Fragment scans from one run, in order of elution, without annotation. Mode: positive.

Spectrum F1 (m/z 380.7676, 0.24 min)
174.893[6.5] 196.877[16.6] 212.846[100.0] 214.843[25.0]

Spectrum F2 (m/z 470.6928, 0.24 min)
174.893[24.6] 196.869[33.0] 198.872[5.2] 212.842[100.0] 214.840[33.0] 216.839[4.7] 314.795[5.5] 350.787[4.5] 370.746[5.9]

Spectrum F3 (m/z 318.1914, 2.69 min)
83.048[6.5] 95.085[16.1] 100.072[8.1] 101.057[11.9] 102.088[12.0] 112.074[9.4] 119.082[10.4] 123.043[5.9] 123.078[16.6] 136.076[4.9] 137.093[5.7] 142.088[5.1] 147.072[6.3] 158.115[7.2] 196.131[7.1] 211.066[5.7] 219.113[35.4] 222.147[24.8] 258.170[100.0] 259.169[14.6] 298.166[9.6] 318.196[17.2]

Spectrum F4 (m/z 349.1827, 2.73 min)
91.053[2.4] 118.086[14.3] 120.042[2.3] 128.068[2.7] 137.020[3.5] 145.062[2.9] 146.058[3.0] 160.041[2.8] 165.071[2.3] 166.085[3.9] 178.047[3.3] 208.077[4.1] 211.083[2.4] 213.102[2.5] 230.075[2.3] 231.078[3.7] 231.115[3.3] 232.133[2.3] 249.121[2.9] 287.170[2.8] 331.131[3.9] 349.183[100.0]

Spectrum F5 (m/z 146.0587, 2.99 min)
128.048[100.0] 129.047[19.8] 146.059[30.1]

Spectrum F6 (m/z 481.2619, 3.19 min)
110.071[9.7] 119.084[3.9] 130.087[4.3] 131.085[5.3] 142.081[6.3] 156.076[19.0] 208.097[4.3] 232.127[4.1] 239.125[5.2] 261.076[4.1] 265.099[5.8] 288.170[4.1] 307.060[4.5] 361.159[3.9] 365.141[4.6] 418.272[7.0] 434.262[5.5] 464.275[7.3] 481.262[100.0]

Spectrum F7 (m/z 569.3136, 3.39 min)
183.065[5.3] 197.074[5.5] 206.120[5.6] 211.076[5.6] 249.062[5.2] 267.156[8.2] 281.137[5.6] 283.162[7.8] 295.121[6.9] 297.169[7.4] 309.077[8.3] 311.090[5.1] 325.065[6.2] 325.161[6.5] 327.144[5.8] 329.163[5.7] 434.150[5.8] 524.294[5.2] 549.275[5.3] 550.271[5.5] 567.240[6.0] 569.315[100.0]

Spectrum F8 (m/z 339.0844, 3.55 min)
91.053[4.9] 105.069[5.1] 122.064[5.3] 124.075[15.9] 136.076[41.0] 137.080[8.2] 148.073[5.3] 164.070[100.0] 165.074[9.9] 166.086[8.1] 181.085[5.7] 182.080[14.5] 183.083[6.5] 209.075[5.7] 236.162[11.2] 304.188[7.4] 322.202[7.0] 329.067[5.9] 337.119[10.7] 337.161[7.3] 337.227[4.9] 339.089[5.7]

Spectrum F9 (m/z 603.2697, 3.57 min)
227.059[20.2] 245.070[38.1] 263.080[51.7] 264.083[5.3] 415.164[100.0] 416.168[21.2] 433.175[5.1]

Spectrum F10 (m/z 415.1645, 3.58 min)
171.032[4.9] 189.043[4.5] 209.048[18.8] 227.059[56.6] 228.063[5.0] 245.069[100.0] 246.073[10.1] 263.080[76.6] 264.085[6.4] 281.090[4.4] 415.165[7.9]

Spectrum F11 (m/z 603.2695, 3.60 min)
227.059[21.2] 245.070[39.6] 246.072[4.0] 263.080[52.2] 264.084[8.2] 281.092[5.2] 415.164[100.0] 416.168[19.8] 419.166[4.5] 433.173[4.7]

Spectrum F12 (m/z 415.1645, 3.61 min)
153.023[4.1] 189.043[6.3] 209.048[20.8] 215.058[5.2] 227.058[87.6] 228.064[10.7] 245.070[100.0] 246.071[9.4] 263.080[85.4] 264.080[16.9] 335.085[4.4] 412.262[9.0] 413.269[9.4] 415.164[11.0]

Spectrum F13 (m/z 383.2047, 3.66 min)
72.083[7.1] 120.080[7.8] 128.069[5.6] 135.081[6.2] 147.077[6.4] 156.143[6.6] 171.096[5.9] 175.074[6.1] 181.083[8.8] 185.136[5.8] 205.130[7.6] 225.116[5.9] 237.106[9.6] 245.067[6.1] 262.125[5.9] 263.080[8.8] 294.169[6.8] 321.185[6.8] 364.168[7.5] 381.191[17.5] 381.246[6.5] 383.204[100.0]

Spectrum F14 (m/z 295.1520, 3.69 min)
107.047[6.5] 145.064[4.8] 173.059[10.2] 179.085[6.9] 197.095[6.8] 207.080[13.6] 210.069[7.6] 221.095[29.1] 225.092[36.5] 226.095[5.9] 239.104[5.1] 249.091[55.6] 250.094[10.5] 253.087[5.4] 267.102[100.0] 268.105[15.3] 277.086[12.3]

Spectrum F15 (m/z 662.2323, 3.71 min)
267.102[20.9] 295.097[100.0] 296.100[19.2] 313.107[11.0]

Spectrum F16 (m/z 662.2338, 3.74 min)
267.101[24.0] 268.105[4.0] 295.097[100.0] 296.100[19.3] 313.107[9.8]

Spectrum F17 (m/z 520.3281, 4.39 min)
107.086[1.5] 116.074[1.5] 123.043[1.6] 133.086[1.4] 137.056[1.4] 145.101[1.8] 146.067[1.6] 221.153[1.5] 227.110[1.4] 384.251[3.6] 385.201[1.7] 385.258[1.7] 402.271[4.4] 403.270[1.9] 420.278[4.3] 421.281[2.4] 502.317[1.7] 517.276[1.5] 517.321[2.7] 518.239[1.4] 518.311[3.7] 520.328[100.0]

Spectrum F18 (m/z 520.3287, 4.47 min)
97.063[5.1] 107.085[4.5] 109.065[6.6] 123.082[5.3] 139.110[4.6] 147.114[4.8] 161.068[4.3] 167.108[6.8] 175.109[4.4] 209.080[5.0] 262.147[4.8] 293.130[4.1] 367.194[5.6] 384.252[7.9] 420.283[4.7] 503.327[5.2] 517.263[6.2] 517.305[10.1] 518.311[12.5] 520.327[100.0]

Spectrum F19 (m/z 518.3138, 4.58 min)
121.100[7.1] 137.060[4.6] 143.087[4.1] 144.082[5.3] 147.118[4.1] 149.097[4.7] 187.147[5.1] 188.071[4.3] 202.125[4.6] 208.134[7.9] 226.162[5.2] 251.130[4.2] 345.134[4.6] 382.235[4.4] 400.252[8.7] 401.247[4.1] 418.261[5.9] 500.269[4.2] 515.304[5.5] 515.412[4.5] 516.341[7.2] 518.315[100.0]

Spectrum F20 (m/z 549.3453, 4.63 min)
299.177[49.0] 300.184[100.0] 301.187[22.3] 424.261[12.5] 425.268[18.7] 426.273[6.7] 547.366[4.0] 549.346[36.0]

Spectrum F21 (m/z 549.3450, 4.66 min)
299.176[46.1] 300.183[100.0] 301.186[17.0] 302.194[4.4] 424.261[11.3] 425.267[15.8] 426.269[7.2] 547.355[5.7] 549.346[35.3]

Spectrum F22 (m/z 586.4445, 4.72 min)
121.099[6.2] 123.043[5.4] 142.125[10.8] 227.209[10.0] 233.118[4.5] 244.231[6.6] 257.136[4.3] 270.222[7.1] 273.188[4.7] 287.086[5.6] 343.089[4.7] 371.198[4.4] 420.239[4.3] 421.346[6.7] 439.358[8.1] 508.413[33.4] 509.414[14.2] 526.426[28.1] 527.423[7.2] 583.345[5.5] 584.361[6.3] 586.443[100.0]

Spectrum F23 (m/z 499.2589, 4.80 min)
251.096[5.7] 269.107[50.5] 270.110[7.9] 287.117[77.8] 288.119[5.6] 305.127[100.0] 306.130[13.9] 323.139[8.7] 499.261[13.1]

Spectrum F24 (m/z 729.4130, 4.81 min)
269.108[15.2] 287.118[19.8] 288.121[4.7] 305.128[53.5] 306.131[5.2] 323.142[6.0] 499.260[100.0] 500.263[26.9] 501.263[4.3]

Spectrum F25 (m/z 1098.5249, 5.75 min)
245.127[9.9] 261.128[19.2] 392.197[18.7] 409.173[10.6] 437.197[16.3] 447.208[9.3] 521.251[10.7] 550.288[10.9] 578.275[18.6] 691.368[16.2] 707.337[15.5] 774.406[9.2] 799.357[9.9] 838.402[15.6] 951.490[21.9] 952.495[10.4] 985.442[13.0] 1006.510[9.0] 1034.519[25.0] 1035.531[18.1] 1036.529[9.9] 1098.527[100.0]

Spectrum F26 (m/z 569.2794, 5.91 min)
109.101[3.8] 111.078[4.3] 123.042[4.3] 123.081[8.9] 137.053[6.6] 161.134[6.3] 209.076[3.9] 323.139[3.8] 331.213[4.5] 567.264[12.7] 567.334[7.7] 567.371[10.4] 569.281[100.0]

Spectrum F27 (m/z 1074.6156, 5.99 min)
342.181[6.2] 374.211[3.7] 461.263[4.3] 489.255[9.6] 490.253[5.5] 588.323[23.1] 589.325[8.4] 620.350[4.6] 701.412[16.9] 702.418[4.4] 733.433[5.0] 784.455[5.6] 848.448[7.5] 849.454[4.6] 897.520[5.5] 933.527[5.3] 961.537[20.2] 962.535[13.0] 963.529[4.9] 1010.614[7.6] 1046.619[6.2] 1074.616[100.0]

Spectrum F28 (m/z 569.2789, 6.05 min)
123.042[4.2] 143.088[3.2] 193.089[3.5] 197.076[3.4] 209.079[3.6] 237.111[3.4] 255.124[2.8] 277.144[3.0] 283.138[2.8] 294.076[3.0] 307.159[2.8] 407.201[2.8] 435.222[2.8] 463.219[2.9] 509.253[10.8] 510.251[3.0] 523.246[3.1] 538.235[2.9] 541.285[4.9] 567.273[6.0] 567.372[10.1] 569.282[100.0]

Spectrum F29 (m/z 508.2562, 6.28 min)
123.044[4.6] 177.090[4.2] 346.184[4.2] 364.198[10.3] 378.195[4.3] 403.229[4.1] 434.734[4.1] 441.217[6.0] 448.224[11.1] 462.262[7.9] 476.259[100.0] 476.757[49.3] 477.260[20.7] 477.768[4.3] 478.248[5.0] 499.257[4.4]

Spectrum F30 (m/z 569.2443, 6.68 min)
99.045[3.4] 123.043[4.2] 167.141[3.2] 179.073[3.3] 181.084[3.9] 195.104[4.0] 197.088[3.6] 209.079[3.2] 297.188[3.1] 311.144[7.1] 323.149[6.0] 523.276[8.9] 525.266[8.0] 566.358[5.0] 567.264[10.0] 567.314[3.6] 567.370[5.6] 569.245[100.0]

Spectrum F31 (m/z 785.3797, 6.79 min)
209.079[3.5] 223.095[2.5] 237.110[2.3] 291.237[4.1] 311.146[2.7] 369.188[2.7] 785.379[100.0]

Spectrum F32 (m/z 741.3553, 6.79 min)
137.060[5.1] 169.017[4.0] 209.079[5.1] 295.152[8.1] 401.182[4.5] 705.432[5.6] 739.378[5.9] 739.519[5.4] 741.355[100.0]

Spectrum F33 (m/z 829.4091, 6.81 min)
123.041[2.1] 133.087[4.6] 137.058[2.3] 291.230[2.2] 397.210[2.2] 829.409[100.0]

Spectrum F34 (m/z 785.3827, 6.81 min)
125.099[2.8] 133.086[4.9] 161.099[3.9] 163.110[3.1] 177.111[2.7] 237.109[2.4] 253.139[2.9] 271.124[2.5] 369.188[2.5] 685.439[2.4] 749.456[3.2] 785.378[100.0]

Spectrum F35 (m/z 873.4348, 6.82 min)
253.141[1.9] 295.157[2.5] 873.434[100.0]

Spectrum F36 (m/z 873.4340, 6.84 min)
177.116[3.7] 263.160[3.2] 291.195[4.0] 291.243[4.3] 311.147[4.1] 815.484[6.6] 873.431[100.0]

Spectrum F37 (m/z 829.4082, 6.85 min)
123.046[5.7] 133.087[5.0] 149.101[5.6] 166.090[4.8] 179.071[6.3] 221.149[5.5] 247.207[7.9] 291.237[4.3] 347.265[4.8] 371.035[4.6] 411.218[5.0] 475.189[4.4] 701.389[4.2] 771.469[6.5] 793.483[11.7] 793.973[6.0] 826.519[4.8] 827.498[4.5] 829.404[100.0]

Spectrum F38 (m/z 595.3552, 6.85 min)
73.026[5.3] 121.065[7.8] 121.101[4.0] 123.045[4.2] 133.086[10.4] 147.081[6.2] 165.092[5.9] 177.113[4.4] 181.083[4.1] 205.045[3.7] 237.115[3.7] 247.205[4.8] 320.260[6.6] 363.174[4.4] 451.230[7.7] 495.253[3.8] 539.275[4.3] 551.329[6.2] 565.990[4.7] 581.337[4.1] 593.345[8.2] 595.352[100.0]

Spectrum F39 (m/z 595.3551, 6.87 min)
85.101[3.9] 89.061[5.8] 121.065[4.1] 133.087[10.9] 144.077[3.6] 146.099[3.0] 161.097[3.2] 177.113[5.4] 247.213[3.1] 291.234[3.0] 393.209[3.3] 407.199[6.3] 419.227[2.9] 451.235[6.5] 452.238[3.0] 495.262[3.7] 551.336[4.1] 565.996[6.2] 566.328[3.6] 593.344[10.1] 593.679[4.4] 595.354[100.0]

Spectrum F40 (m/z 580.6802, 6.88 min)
89.062[13.0] 102.068[5.9] 123.083[4.5] 124.080[4.6] 133.085[12.4] 144.077[4.7] 149.096[4.6] 166.089[9.6] 177.117[6.5] 247.205[6.3] 301.148[4.7] 363.182[5.8] 451.235[14.1] 495.260[7.9] 529.318[13.9] 529.817[10.7] 539.282[4.7] 551.315[5.6] 551.679[7.4] 578.671[5.6] 579.006[7.3] 580.679[100.0]

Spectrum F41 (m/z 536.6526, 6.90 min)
85.104[6.9] 89.059[14.6] 121.065[15.8] 133.087[11.9] 147.082[5.5] 177.117[11.0] 214.125[5.4] 247.212[6.4] 251.130[5.8] 257.134[4.9] 271.155[6.1] 287.147[5.4] 305.165[5.3] 351.189[5.3] 363.177[4.9] 407.208[10.7] 451.239[12.6] 495.258[7.8] 496.258[5.0] 534.639[13.2] 534.971[13.8] 536.651[100.0]

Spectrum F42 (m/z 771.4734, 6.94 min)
89.060[4.1] 124.080[2.7] 133.088[3.6] 166.090[2.2] 177.115[2.3] 188.107[2.3] 199.127[2.5] 247.208[4.3] 291.231[2.1] 309.168[2.7] 311.154[2.2] 341.159[2.0] 473.304[2.0] 705.431[3.1] 705.949[3.4] 727.443[4.8] 727.943[9.0] 728.445[4.0] 737.381[1.9] 768.475[1.9] 769.511[2.3] 771.470[100.0]

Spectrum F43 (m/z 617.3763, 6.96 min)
124.081[1.2] 133.086[3.4] 237.110[1.2] 247.208[1.6] 269.941[2.2] 289.945[1.4] 319.225[1.2] 331.954[3.5] 351.964[1.9] 353.957[1.4] 393.975[5.3] 413.982[2.9] 415.977[2.4] 455.991[3.7] 476.000[4.0] 477.994[9.2] 495.265[1.1] 540.011[19.8] 558.018[4.1] 614.367[1.9] 615.374[2.3] 617.375[100.0]

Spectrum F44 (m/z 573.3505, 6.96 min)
89.059[2.5] 102.069[1.9] 121.067[4.2] 133.084[2.3] 135.080[2.3] 149.100[1.8] 165.088[2.8] 177.090[1.4] 177.111[2.2] 211.093[1.4] 247.207[3.7] 253.106[1.3] 291.236[1.5] 507.278[1.5] 537.272[1.9] 539.278[1.5] 551.320[1.6] 551.663[1.3] 570.340[2.1] 570.838[1.4] 571.413[1.9] 573.347[100.0]

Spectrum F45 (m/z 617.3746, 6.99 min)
125.993[3.5] 223.096[3.8] 289.944[4.6] 309.949[3.6] 319.227[7.3] 331.957[9.2] 351.962[5.4] 353.962[4.4] 393.973[9.7] 413.980[10.9] 415.975[9.8] 455.990[12.1] 457.984[4.8] 475.996[15.8] 477.992[14.5] 494.005[5.2] 540.011[60.3] 558.022[20.6] 614.365[3.7] 614.863[4.0] 615.399[5.4] 617.370[100.0]

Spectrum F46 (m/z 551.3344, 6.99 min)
119.085[3.9] 121.066[6.5] 121.104[3.0] 133.085[6.1] 134.088[3.0] 147.083[3.8] 147.119[2.7] 163.078[3.0] 165.090[3.5] 193.085[3.1] 197.083[4.6] 237.095[3.3] 323.191[2.7] 323.259[3.0] 331.182[3.1] 339.176[2.7] 423.167[2.6] 523.274[3.7] 535.273[3.3] 548.824[3.2] 549.348[4.9] 551.336[100.0]

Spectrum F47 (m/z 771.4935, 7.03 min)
123.080[0.9] 237.113[0.9] 295.155[0.9] 337.164[0.9] 465.259[0.9] 769.463[0.9] 769.496[1.1] 771.492[100.0]

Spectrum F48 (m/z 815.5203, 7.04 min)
193.086[1.8] 195.099[1.4] 367.220[1.6] 377.239[1.4] 411.201[1.4] 813.486[1.8] 815.517[100.0]

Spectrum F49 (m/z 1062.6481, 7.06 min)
237.111[0.6] 1034.663[0.7] 1062.646[100.0]

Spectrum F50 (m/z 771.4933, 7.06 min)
196.070[2.1] 237.109[3.1] 461.241[2.0] 542.308[2.0] 771.493[100.0]

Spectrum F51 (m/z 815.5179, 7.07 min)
179.070[4.0] 237.110[5.3] 411.209[3.7] 812.558[4.8] 815.520[100.0]

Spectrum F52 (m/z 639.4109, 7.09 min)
80.948[4.9] 89.060[4.0] 137.056[4.6] 195.101[5.4] 197.081[5.1] 255.124[4.4] 265.104[4.1] 339.224[7.3] 357.234[17.6] 375.242[6.7] 376.245[4.9] 637.414[5.3] 639.407[100.0]

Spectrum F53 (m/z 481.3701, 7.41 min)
123.043[3.5] 123.118[3.7] 135.077[3.7] 155.008[5.2] 163.074[3.8] 175.152[3.1] 179.069[9.7] 181.079[3.6] 193.084[4.9] 237.112[6.6] 293.177[3.1] 425.220[4.9] 479.272[4.9] 481.368[100.0]

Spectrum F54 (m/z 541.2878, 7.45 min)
123.117[5.5] 139.076[4.8] 181.088[8.4] 193.082[7.6] 197.082[6.6] 237.112[7.6] 251.126[6.1] 253.107[5.1] 283.262[15.8] 284.268[7.7] 295.150[9.0] 340.325[32.8] 366.336[4.9] 481.365[4.8] 512.246[5.8] 539.399[6.1] 541.284[100.0]

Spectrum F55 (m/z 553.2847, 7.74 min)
465.231[4.6] 478.240[15.0] 479.235[4.1] 494.260[5.3] 523.272[4.6] 524.242[4.6] 525.291[4.6] 535.279[18.0] 536.275[7.7] 550.259[19.2] 550.625[4.3] 551.270[100.0] 553.283[83.2]

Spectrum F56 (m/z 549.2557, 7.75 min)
123.042[5.4] 283.116[5.0] 293.139[5.2] 375.173[10.7] 421.245[9.0] 422.249[5.0] 447.232[6.1] 449.231[8.4] 477.228[5.2] 478.242[14.1] 479.239[8.0] 491.254[5.4] 493.264[12.7] 495.270[6.3] 521.257[34.8] 522.260[21.0] 523.270[12.0] 524.287[5.9] 533.269[6.7] 535.278[7.4] 547.360[9.5] 549.253[100.0]

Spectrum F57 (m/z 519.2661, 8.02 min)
123.041[1.8] 193.079[2.6] 211.093[2.0] 237.111[2.3] 251.050[4.9] 307.116[5.4] 363.173[6.4] 364.183[1.7] 403.329[1.8] 447.230[2.3] 449.274[2.7] 450.276[2.7] 462.246[4.1] 493.264[3.0] 517.393[3.9] 519.267[100.0]

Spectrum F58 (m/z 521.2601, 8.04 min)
123.042[1.7] 449.274[3.1] 462.244[3.6] 463.247[2.5] 493.263[3.0] 519.266[39.9] 521.260[100.0]

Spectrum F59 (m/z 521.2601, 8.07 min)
123.042[2.4] 237.113[1.6] 251.126[1.7] 433.206[1.8] 434.251[1.8] 448.227[1.6] 449.275[5.1] 462.249[5.5] 463.246[1.7] 478.237[2.2] 493.262[7.0] 506.243[1.7] 519.264[36.3] 519.339[1.7] 521.260[100.0]

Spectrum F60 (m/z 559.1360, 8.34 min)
123.043[9.9] 197.077[5.5] 209.080[5.5] 221.118[4.4] 237.111[9.5] 253.134[3.9] 271.117[5.0] 293.176[4.5] 295.155[7.4] 301.216[8.2] 311.147[9.2] 357.075[3.4] 367.206[3.5] 557.260[4.1] 557.417[4.3] 559.135[100.0]

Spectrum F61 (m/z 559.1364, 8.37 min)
137.058[12.9] 177.087[5.9] 181.082[8.4] 193.087[9.3] 223.093[5.5] 237.114[13.1] 239.129[7.8] 256.149[6.1] 281.134[5.6] 295.150[5.7] 301.211[8.1] 311.156[6.4] 357.067[6.1] 556.262[5.4] 557.295[6.5] 559.134[100.0]

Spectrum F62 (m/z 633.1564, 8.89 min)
123.037[3.6] 137.059[5.7] 181.085[5.1] 195.098[3.1] 197.079[7.3] 209.080[4.1] 225.060[3.0] 237.114[3.5] 251.125[4.9] 253.142[3.0] 255.124[8.0] 267.125[3.4] 269.139[2.7] 295.154[3.4] 301.063[3.0] 311.148[6.7] 329.161[6.1] 329.246[6.5] 357.064[3.9] 631.292[3.0] 631.473[3.1] 633.155[100.0]

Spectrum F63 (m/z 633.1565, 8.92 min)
123.041[5.1] 179.066[2.9] 181.083[4.0] 195.099[6.0] 198.085[3.2] 211.095[3.0] 236.135[3.0] 237.106[3.4] 239.089[3.0] 285.010[2.9] 293.135[2.9] 301.063[3.9] 309.167[3.4] 311.147[6.0] 321.170[4.4] 353.089[3.2] 356.080[5.4] 357.073[7.2] 373.109[3.5] 631.332[4.0] 631.495[3.6] 633.156[100.0]

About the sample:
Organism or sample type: Ceratotherium simum simum
Acquired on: maXis
Preparation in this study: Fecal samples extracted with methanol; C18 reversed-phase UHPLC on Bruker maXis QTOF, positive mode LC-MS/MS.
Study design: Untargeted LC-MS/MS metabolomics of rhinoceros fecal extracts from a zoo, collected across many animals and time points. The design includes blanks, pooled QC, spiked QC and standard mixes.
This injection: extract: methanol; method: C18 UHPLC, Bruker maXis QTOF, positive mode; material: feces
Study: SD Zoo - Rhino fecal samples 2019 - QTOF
